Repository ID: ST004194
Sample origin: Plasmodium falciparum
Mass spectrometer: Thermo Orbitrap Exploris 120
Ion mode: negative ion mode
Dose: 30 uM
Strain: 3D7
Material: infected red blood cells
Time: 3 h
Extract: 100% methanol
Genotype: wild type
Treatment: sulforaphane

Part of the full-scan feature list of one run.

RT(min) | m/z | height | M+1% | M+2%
11.39 | 488.162 | 1.1e5 | - | -
11.39 | 557.248 | 1.1e5 | - | -
11.39 | 623.343 | 1.1e5 | - | -
11.39 | 264.058 | 1.0e5 | - | -
11.39 | 661.395 | 1.0e5 | - | -
11.39 | 207.051 | 9.6e4 | - | -
11.39 | 314.097 | 8.9e4 | - | -
11.39 | 400.095 | 7.9e4 | - | -
11.39 | 225.124 | 6.4e4 | - | -
11.41 | 211.001 | 6.8e5 | - | -
11.41 | 154.062 | 4.2e5 | - | -
11.41 | 262.141 | 3.5e5 | - | -
11.41 | 358.036 | 2.7e5 | - | -
11.41 | 513.123 | 2.3e5 | - | -
11.41 | 317.076 | 2.0e5 | - | -
11.41 | 313.081 | 1.8e5 | - | -
11.41 | 411.091 | 1.6e5 | - | -
11.41 | 210.932 | 1.5e5 | - | -
11.41 | 415.112 | 1.3e5 | - | -
11.41 | 301.217 | 1.3e5 | - | -
11.41 | 272.063 | 1.2e5 | - | -
11.41 | 449.198 | 1.2e5 | - | -
11.41 | 227.093 | 1.1e5 | - | -
11.41 | 213.077 | 1.1e5 | - | -
11.41 | 326.961 | 1.1e5 | - | -
11.41 | 196.065 | 1.1e5 | - | -
11.41 | 373.225 | 1.1e5 | - | -
11.41 | 228.081 | 1.1e5 | - | -
11.41 | 230.973 | 8.3e4 | - | -
11.41 | 199.134 | 7.5e4 | - | -
11.41 | 311.223 | 7.3e4 | - | -
11.41 | 969.705 | 7.2e4 | - | -
11.41 | 188.072 | 6.5e4 | - | -
11.42 | 187.098 | 4.5e5 | - | -
11.42 | 119.035 | 3.8e5 | - | -
11.42 | 470.084 | 2.9e5 | - | -
11.42 | 131.035 | 2.5e5 | - | -
11.42 | 205.072 | 2.4e5 | - | -
11.42 | 79.498 | 2.3e5 | - | -
11.42 | 173.082 | 2.3e5 | - | -
11.42 | 116.035 | 2.2e5 | - | -
11.42 | 127.051 | 2.1e5 | - | -
11.42 | 228.965 | 2.1e5 | - | -
11.42 | 187.061 | 1.9e5 | - | -
11.42 | 248.054 | 1.9e5 | - | -
11.42 | 105.019 | 1.6e5 | - | -
11.42 | 181.039 | 1.6e5 | - | -
11.42 | 458.092 | 1.5e5 | - | -
11.42 | 164.035 | 1.5e5 | - | -
11.42 | 171.011 | 1.4e5 | - | -
11.42 | 185.118 | 1.3e5 | - | -
11.42 | 198.077 | 1.2e5 | - | -
11.42 | 849.511 | 1.2e5 | - | -
11.42 | 238.128 | 1.1e5 | - | -
11.42 | 402.987 | 9.8e4 | - | -
11.42 | 468.128 | 9.1e4 | - | -
11.42 | 789.141 | 8.5e4 | - | -
11.42 | 229.072 | 8.3e4 | - | -
11.42 | 306.219 | 8.2e4 | - | -
11.42 | 79.609 | 7.4e4 | - | -
11.44 | 495.042 | 6.1e5 | 12 | -
11.44 | 440.082 | 1.0e5 | - | -
11.44 | 303.049 | 9.8e4 | - | -
11.44 | 339.057 | 8.3e4 | - | -
11.46 | 324.052 | 6.5e5 | 11 | -
11.46 | 597.387 | 5.5e5 | - | -
11.46 | 325.125 | 3.5e5 | - | -
11.46 | 244.102 | 2.7e5 | - | -
11.46 | 145.051 | 2.7e5 | - | -
11.46 | 203.020 | 2.6e5 | - | -
11.46 | 274.105 | 1.4e5 | - | -
11.46 | 323.054 | 1.1e5 | - | -
11.46 | 183.035 | 9.7e4 | - | -
11.46 | 436.230 | 9.0e4 | - | -
11.46 | 213.113 | 8.9e4 | - | -
11.46 | 463.214 | 7.7e4 | - | -
11.46 | 341.109 | 7.6e4 | - | -
11.46 | 99.926 | 7.4e4 | - | -
11.46 | 125.018 | 6.9e4 | - | -
11.46 | 301.065 | 6.7e4 | - | -
11.46 | 506.095 | 6.5e4 | - | -
11.47 | 304.044 | 5.9e5 | - | -
11.47 | 179.056 | 4.0e5 | - | -
11.47 | 220.971 | 3.6e5 | - | -
11.47 | 215.040 | 2.4e5 | - | -
11.47 | 611.403 | 2.3e5 | 33 | -
11.47 | 433.052 | 1.8e5 | - | -
11.47 | 94.925 | 1.8e5 | - | -
11.47 | 142.051 | 1.7e5 | - | -
11.47 | 298.247 | 1.5e5 | - | -
11.47 | 82.954 | 1.4e5 | - | -
11.47 | 307.061 | 1.3e5 | - | -
11.47 | 122.025 | 1.1e5 | - | -
11.47 | 389.270 | 1.0e5 | - | -
11.47 | 174.828 | 9.9e4 | - | -
11.47 | 230.962 | 9.6e4 | - | -
11.47 | 220.147 | 9.5e4 | - | -
11.47 | 320.052 | 7.0e4 | - | -
11.47 | 215.129 | 6.9e4 | - | -
11.49 | 87.009 | 5.0e5 | - | -
11.49 | 379.083 | 2.7e5 | - | -
11.49 | 132.034 | 2.4e5 | - | -
11.49 | 474.147 | 2.2e5 | - | -
11.49 | 159.066 | 2.0e5 | - | -
11.49 | 372.115 | 1.9e5 | - | -
11.49 | 88.004 | 1.8e5 | - | -
11.49 | 197.093 | 1.4e5 | - | -
11.49 | 201.077 | 1.4e5 | - | -
11.49 | 144.067 | 1.3e5 | - | -
11.49 | 205.017 | 1.3e5 | - | -
11.49 | 102.020 | 1.2e5 | - | -
11.49 | 144.030 | 1.1e5 | - | -
11.49 | 189.077 | 9.8e4 | - | -
11.49 | 162.982 | 9.2e4 | - | -
11.49 | 149.046 | 8.6e4 | - | -
11.49 | 146.059 | 7.1e4 | - | -
11.49 | 279.180 | 7.0e4 | - | -
11.49 | 283.228 | 6.6e4 | - | -
11.50 | 143.035 | 2.6e5 | - | -
11.50 | 92.928 | 2.1e5 | - | -
11.50 | 172.830 | 2.1e5 | - | -
11.50 | 380.987 | 1.9e5 | - | -
11.50 | 598.391 | 1.8e5 | - | -
11.50 | 628.056 | 1.7e5 | - | -
11.50 | 217.083 | 1.5e5 | - | -
11.50 | 380.014 | 1.4e5 | - | -
11.50 | 201.113 | 1.1e5 | - | -
11.50 | 329.249 | 9.5e4 | - | -
11.50 | 366.109 | 8.7e4 | - | -
11.50 | 812.542 | 8.4e4 | - | -
11.50 | 293.010 | 7.7e4 | - | -
11.50 | 223.109 | 7.0e4 | - | -
11.50 | 183.103 | 6.7e4 | - | -
11.52 | 134.866 | 4.2e5 | - | -
11.52 | 191.020 | 3.9e5 | - | -
11.52 | 75.009 | 3.8e5 | - | -
11.52 | 157.051 | 1.9e5 | - | -
11.52 | 401.006 | 1.8e5 | - | -
11.52 | 456.066 | 1.5e5 | - | -
11.52 | 174.829 | 1.2e5 | - | -
11.52 | 471.263 | 1.1e5 | - | -
11.52 | 112.999 | 1.0e5 | - | -
11.52 | 215.092 | 1.0e5 | - | -
11.52 | 315.096 | 8.8e4 | - | -
11.52 | 233.067 | 7.4e4 | - | -
11.52 | 270.252 | 7.2e4 | - | -
11.52 | 86.025 | 6.7e4 | - | -
11.52 | 241.181 | 6.7e4 | - | -
11.53 | 161.045 | 4.4e5 | - | -
11.53 | 115.004 | 4.1e5 | - | -
11.53 | 71.014 | 3.0e5 | - | -
11.53 | 238.108 | 2.7e5 | - | -
11.53 | 136.863 | 2.7e5 | - | -
11.53 | 326.026 | 1.7e5 | - | -
11.53 | 312.094 | 1.6e5 | - | -
11.53 | 114.020 | 1.5e5 | - | -
11.53 | 173.829 | 1.4e5 | - | -
11.53 | 955.689 | 1.4e5 | 53 | -
11.53 | 247.039 | 1.3e5 | - | -
11.53 | 300.081 | 1.0e5 | - | -
11.53 | 647.065 | 9.7e4 | - | -
11.53 | 610.115 | 9.0e4 | - | -
11.53 | 376.969 | 6.4e4 | - | -
11.53 | 197.082 | 6.3e4 | - | -
11.55 | 193.035 | 6.4e5 | - | -
11.55 | 170.833 | 4.1e5 | - | -
11.55 | 178.051 | 3.5e5 | - | -
11.55 | 177.040 | 2.8e5 | - | -
11.55 | 170.997 | 2.4e5 | - | -
11.55 | 170.082 | 1.7e5 | - | -
11.55 | 382.011 | 1.1e5 | - | -
11.55 | 305.249 | 1.1e5 | - | -
11.55 | 85.029 | 9.7e4 | - | -
11.55 | 288.053 | 7.6e4 | - | -
11.55 | 158.082 | 7.2e4 | - | -
11.55 | 172.832 | 7.0e4 | - | -
11.56 | 171.832 | 3.7e5 | - | -
11.56 | 168.836 | 2.2e5 | - | -
11.56 | 457.248 | 2.1e5 | - | -
11.56 | 416.057 | 1.9e5 | - | -
11.56 | 478.048 | 1.7e5 | - | -
11.56 | 585.074 | 1.5e5 | - | -
11.56 | 171.066 | 1.4e5 | - | -
11.56 | 518.272 | 9.9e4 | - | -
11.56 | 149.009 | 9.4e4 | - | -
11.56 | 343.118 | 8.1e4 | - | -
11.56 | 313.239 | 7.5e4 | - | -
11.56 | 318.979 | 7.3e4 | - | -
11.56 | 181.018 | 7.3e4 | - | -
11.56 | 112.052 | 6.4e4 | - | -
11.58 | 339.015 | 4.9e5 | - | -
11.58 | 810.535 | 4.9e5 | 52 | -
11.58 | 214.036 | 4.3e5 | - | -
11.58 | 419.116 | 2.9e5 | - | -
11.58 | 221.082 | 1.3e5 | - | -
11.58 | 191.986 | 1.3e5 | - | -
11.58 | 185.082 | 1.2e5 | - | -
11.58 | 209.013 | 8.7e4 | - | -
11.58 | 390.071 | 8.2e4 | - | -
11.58 | 245.103 | 7.3e4 | - | -
11.58 | 789.548 | 7.0e4 | - | -
11.58 | 217.072 | 6.9e4 | - | -
11.58 | 132.035 | 6.8e4 | - | -
11.58 | 267.233 | 6.8e4 | - | -
11.58 | 213.150 | 6.6e4 | - | -
11.59 | 137.892 | 6.9e5 | - | -
11.59 | 177.845 | 6.9e5 | - | -
11.59 | 287.050 | 5.9e5 | - | -
11.59 | 255.822 | 5.5e5 | - | -
11.59 | 257.819 | 4.6e5 | - | -
11.59 | 158.847 | 4.6e5 | - | -
11.59 | 203.799 | 4.5e5 | - | -
11.59 | 189.989 | 4.2e5 | - | -
11.59 | 153.869 | 3.0e5 | - | -
11.59 | 116.929 | 2.7e5 | - | -
11.59 | 259.816 | 2.5e5 | - | -
11.59 | 337.000 | 2.2e5 | - | -
11.59 | 278.981 | 2.1e5 | - | -
11.59 | 318.997 | 1.9e5 | - | -
11.59 | 181.839 | 1.7e5 | - | -
11.59 | 255.072 | 1.3e5 | - | -
11.59 | 523.084 | 1.0e5 | - | -
11.59 | 199.098 | 9.3e4 | - | -
11.59 | 299.259 | 9.2e4 | - | -
11.59 | 316.981 | 8.9e4 | - | -
11.59 | 304.236 | 7.4e4 | - | -
11.59 | 199.061 | 6.5e4 | - | -
11.61 | 189.040 | 2.8e5 | - | -
11.61 | 113.024 | 2.3e5 | - | -
11.61 | 535.290 | 1.6e5 | 51 | 49
11.61 | 211.971 | 1.2e5 | - | -
11.61 | 477.075 | 1.2e5 | - | -
11.61 | 548.124 | 1.1e5 | - | -
11.61 | 521.068 | 9.4e4 | - | -
11.61 | 251.989 | 7.6e4 | - | -
11.61 | 93.001 | 7.2e4 | - | -
11.62 | 258.038 | 2.8e5 | - | -
11.62 | 110.025 | 6.9e4 | - | -
11.64 | 483.185 | 5.1e5 | 28 | -
11.64 | 202.036 | 2.8e5 | - | -
11.64 | 283.256 | 1.2e5 | - | -
11.64 | 199.134 | 9.8e4 | - | -
11.64 | 414.042 | 9.2e4 | - | -
11.64 | 270.216 | 8.7e4 | - | -
11.64 | 187.025 | 7.5e4 | - | -
11.64 | 591.344 | 7.5e4 | - | -
11.64 | 184.025 | 6.3e4 | - | -
11.65 | 271.228 | 1.6e5 | - | -
11.65 | 285.271 | 1.0e5 | - | -
11.65 | 321.130 | 9.8e4 | - | -
11.65 | 112.999 | 7.6e4 | - | -
11.65 | 309.280 | 6.8e4 | - | -
11.67 | 189.005 | 1.1e5 | - | -
11.67 | 288.075 | 9.5e4 | - | -
11.67 | 311.296 | 7.6e4 | - | -
11.68 | 214.049 | 5.7e5 | - | -
11.68 | 632.173 | 9.1e4 | - | -
11.68 | 225.124 | 8.0e4 | - | -
11.68 | 154.012 | 7.9e4 | - | -
11.68 | 199.145 | 7.8e4 | - | -
11.68 | 255.241 | 6.5e4 | - | -
11.70 | 286.066 | 1.7e5 | - | -
11.71 | 311.110 | 3.4e5 | - | -
11.71 | 168.991 | 2.1e5 | - | -
11.71 | 418.132 | 1.4e5 | - | -
11.71 | 440.114 | 1.1e5 | - | -
11.71 | 246.968 | 6.5e4 | - | -
11.73 | 307.115 | 3.7e5 | - | -
11.73 | 285.082 | 2.7e5 | - | -
11.73 | 96.977 | 7.5e4 | - | -
11.73 | 93.020 | 7.2e4 | - | -
11.73 | 370.061 | 7.1e4 | - | -
11.74 | 569.265 | 7.1e5 | 33 | -
11.74 | 116.928 | 4.6e5 | - | -
11.74 | 123.902 | 3.4e5 | - | -
11.74 | 334.126 | 1.6e5 | - | -
11.74 | 153.028 | 1.5e5 | - | -
11.74 | 280.236 | 1.5e5 | - | -
11.74 | 795.434 | 1.3e5 | - | -
11.74 | 371.131 | 8.6e4 | - | -
11.74 | 383.118 | 7.5e4 | - | -
11.74 | 317.048 | 7.1e4 | - | -
11.74 | 307.063 | 6.7e4 | - | -
11.74 | 342.134 | 6.5e4 | - | -
11.76 | 113.036 | 2.9e5 | - | -
11.76 | 251.065 | 1.8e5 | - | -
11.76 | 809.551 | 1.5e5 | 33 | -
11.76 | 193.021 | 1.2e5 | - | -
11.76 | 305.011 | 1.2e5 | - | -
11.76 | 124.007 | 1.2e5 | - | -
11.76 | 185.093 | 1.1e5 | - | -
11.76 | 907.588 | 8.9e4 | 57 | -
11.76 | 114.056 | 8.3e4 | - | -
11.76 | 258.992 | 8.3e4 | - | -
11.76 | 391.285 | 6.9e4 | - | -
11.76 | 516.169 | 6.8e4 | - | -
11.76 | 621.327 | 6.4e4 | - | -
11.77 | 743.537 | 4.8e5 | - | -
11.77 | 583.383 | 3.3e5 | 30 | -
11.77 | 681.420 | 3.1e5 | 35 | -
11.77 | 548.312 | 1.8e5 | 22 | -
11.77 | 803.515 | 9.0e4 | - | -
11.77 | 448.230 | 6.6e4 | - | -
11.79 | 121.041 | 2.7e5 | - | -
11.79 | 294.047 | 1.9e5 | - | -
11.79 | 211.034 | 1.6e5 | - | -
11.79 | 290.099 | 1.1e5 | - | -
11.79 | 125.899 | 8.9e4 | - | -
11.79 | 316.029 | 7.6e4 | - | -
11.80 | 73.029 | 2.3e5 | - | -
11.80 | 757.552 | 1.9e5 | - | -
11.80 | 189.052 | 1.4e5 | - | -
11.80 | 392.084 | 9.3e4 | - | -
11.82 | 729.521 | 6.6e5 | - | -
11.82 | 171.041 | 3.8e5 | - | -
11.82 | 203.067 | 3.0e5 | - | -
11.82 | 547.317 | 1.1e5 | - | -
11.82 | 176.817 | 1.0e5 | - | -
11.83 | 802.512 | 1.8e5 | - | -
11.83 | 178.815 | 1.6e5 | - | -
11.83 | 409.087 | 1.6e5 | - | -
11.83 | 352.053 | 1.0e5 | - | -
11.83 | 617.356 | 9.8e4 | - | -
11.83 | 103.040 | 9.1e4 | - | -
11.83 | 374.034 | 6.9e4 | - | -
11.83 | 255.224 | 6.3e4 | - | -
11.85 | 233.078 | 4.4e5 | 10 | -
11.85 | 599.366 | 3.2e5 | 34 | -
11.85 | 818.517 | 1.2e5 | 56 | -
11.85 | 351.099 | 9.2e4 | - | -
11.85 | 330.071 | 7.9e4 | - | -
11.86 | 744.539 | 1.9e5 | - | -
11.86 | 260.089 | 1.0e5 | - | -
11.86 | 282.157 | 6.4e4 | - | -
11.88 | 281.031 | 2.2e5 | - | -
11.88 | 449.080 | 7.3e4 | - | -
11.88 | 485.046 | 6.9e4 | - | -
11.90 | 569.265 | 4.5e5 | 30 | -
11.90 | 229.012 | 4.3e5 | 8 | -
11.90 | 303.013 | 3.8e5 | - | -
11.90 | 592.348 | 1.9e5 | 33 | -
11.90 | 444.032 | 9.8e4 | - | -
11.90 | 324.995 | 8.1e4 | - | -
11.90 | 217.989 | 7.4e4 | - | -
11.91 | 730.524 | 3.0e5 | - | -
11.91 | 161.994 | 1.8e5 | - | -
11.91 | 466.014 | 1.1e5 | - | -
11.91 | 93.020 | 6.6e4 | - | -
11.93 | 346.977 | 1.4e5 | - | -
11.93 | 386.969 | 1.2e5 | - | -
11.93 | 169.098 | 8.7e4 | - | -
11.93 | 742.500 | 6.7e4 | - | -
11.94 | 158.025 | 1.2e5 | - | -
11.94 | 281.953 | 7.5e4 | - | -
11.94 | 283.256 | 6.8e4 | - | -
11.96 | 201.986 | 3.0e5 | - | -
11.96 | 339.039 | 2.6e5 | - | -
11.96 | 307.085 | 1.5e5 | - | -
11.96 | 237.091 | 1.1e5 | - | -
11.96 | 344.026 | 1.0e5 | - | -
11.96 | 471.061 | 8.5e4 | - | -
11.97 | 267.958 | 3.1e5 | - | -
11.97 | 307.951 | 1.9e5 | - | -
11.97 | 308.061 | 1.9e5 | - | -
11.97 | 361.021 | 1.1e5 | - | -
11.97 | 373.922 | 1.1e5 | - | -
11.97 | 758.556 | 9.9e4 | - | -
11.99 | 740.494 | 7.1e5 | 41 | -
11.99 | 172.958 | 2.3e5 | - | -
11.99 | 169.849 | 1.9e5 | - | -
11.99 | 592.321 | 1.5e5 | 24 | -
11.99 | 140.978 | 1.3e5 | - | -
11.99 | 392.043 | 1.2e5 | - | -
11.99 | 131.082 | 8.6e4 | - | -
11.99 | 413.915 | 7.6e4 | - | -
11.99 | 75.278 | 7.1e4 | - | -
11.99 | 139.984 | 6.4e4 | - | -
12.00 | 74.025 | 5.2e5 | - | -
12.00 | 228.932 | 3.8e5 | - | -
12.00 | 122.967 | 2.2e5 | - | -
12.00 | 166.984 | 2.1e5 | - | -
12.00 | 174.088 | 2.0e5 | - | -
12.00 | 188.939 | 1.8e5 | - | -
12.00 | 782.540 | 1.7e5 | 38 | -
12.00 | 305.087 | 1.6e5 | - | -
12.00 | 134.047 | 1.5e5 | - | -
12.00 | 334.896 | 1.2e5 | - | -
12.00 | 294.904 | 1.2e5 | - | -
12.00 | 162.960 | 1.2e5 | - | -
12.00 | 399.250 | 1.1e5 | - | -
12.00 | 400.868 | 7.7e4 | - | -
12.00 | 409.099 | 6.4e4 | - | -
12.00 | 143.916 | 6.4e4 | - | -
12.00 | 312.914 | 6.4e4 | - | -
12.02 | 556.372 | 5.0e5 | 27 | -
12.02 | 387.117 | 3.3e5 | 18 | -
12.02 | 500.236 | 2.0e5 | 21 | -
12.02 | 278.000 | 9.0e4 | - | -
12.02 | 206.950 | 8.2e4 | - | -
12.02 | 268.924 | 6.5e4 | - | -
